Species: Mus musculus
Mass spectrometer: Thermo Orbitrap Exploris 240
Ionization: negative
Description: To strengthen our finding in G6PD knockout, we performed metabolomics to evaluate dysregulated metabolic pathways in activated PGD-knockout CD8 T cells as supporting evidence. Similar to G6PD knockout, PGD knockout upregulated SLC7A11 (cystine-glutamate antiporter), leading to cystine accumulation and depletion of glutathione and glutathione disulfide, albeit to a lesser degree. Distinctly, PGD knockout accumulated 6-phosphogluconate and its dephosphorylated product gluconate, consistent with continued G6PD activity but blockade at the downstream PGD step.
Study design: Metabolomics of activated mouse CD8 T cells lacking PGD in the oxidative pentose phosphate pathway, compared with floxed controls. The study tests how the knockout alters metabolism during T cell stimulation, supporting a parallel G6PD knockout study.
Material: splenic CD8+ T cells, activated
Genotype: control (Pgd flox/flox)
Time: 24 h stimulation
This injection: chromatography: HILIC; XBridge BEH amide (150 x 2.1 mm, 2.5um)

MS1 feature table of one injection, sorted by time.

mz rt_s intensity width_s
99.006 1021 2.5e5 20
133.014 1021 1.7e5 31
195.086 1022 1.3e5 12
121.030 1023 2.6e5 40
255.108 1023 1.7e5 13
232.979 1023 1.3e5 45
271.082 1023 1.3e5 13
174.102 1023 4.7e4 12
99.006 1024 2.2e5 9
178.973 1024 1.7e5 11
112.986 1024 1.6e5 13
232.925 1024 1.3e5 63
179.038 1024 1.3e5 5
145.098 1024 1.1e5 4
156.078 1024 9.5e4 13
293.064 1024 9.2e4 15
270.003 1024 7.3e4 133
132.086 1024 5.4e4 12
155.002 1026 4.7e5 58
174.954 1026 7.9e4 66
194.906 1027 4.2e5 11
154.062 1027 1.9e5 11
196.994 1028 3.4e5 11
119.017 1028 2.9e5 42
174.947 1028 2.5e5 11
78.959 1028 1.8e5 16
221.031 1028 5.7e4 26
145.098 1030 8.3e5 5
185.091 1030 4.0e4 14
121.030 1031 2.5e5 9
319.064 1031 1.7e5 15
227.102 1031 1.1e5 14
265.057 1031 6.3e4 14
131.083 1032 5.4e5 7
121.030 1037 2.2e5 6
179.038 1042 1.2e5 13
78.959 1045 1.6e5 11
208.935 1046 8.2e4 33
178.973 1049 1.9e5 24
194.906 1052 6.0e5 22
234.914 1052 2.9e5 14
133.014 1052 1.8e5 22
132.030 1052 1.1e5 90
174.947 1054 6.7e5 21
123.902 1054 2.1e5 52
146.046 1054 4.5e4 71
133.014 1059 1.7e5 38
99.006 1059 1.7e5 37
78.959 1062 1.8e5 14
236.879 1064 3.8e4 71
238.878 1064 3.6e4 72
89.025 1068 7.2e5 8
111.009 1070 1.5e5 136
123.902 1071 1.9e5 41
173.009 1073 3.6e4 130
114.936 1079 7.0e4 16
314.906 1081 3.6e4 116
119.017 1083 2.2e5 83
194.946 1085 2.3e5 52
89.025 1088 7.0e5 7
234.914 1088 6.9e5 37
196.895 1088 2.3e5 27
196.895 1109 2.5e5 57
234.914 1111 8.0e5 23
194.946 1115 2.5e5 27
89.025 1138 8.0e5 36
172.958 1149 6.1e5 61
89.024 1151 7.3e5 11
119.017 1153 1.6e5 44
141.017 1154 5.1e5 33
89.024 1156 7.0e5 11
172.958 1175 6.6e5 26
172.958 1190 6.9e5 17
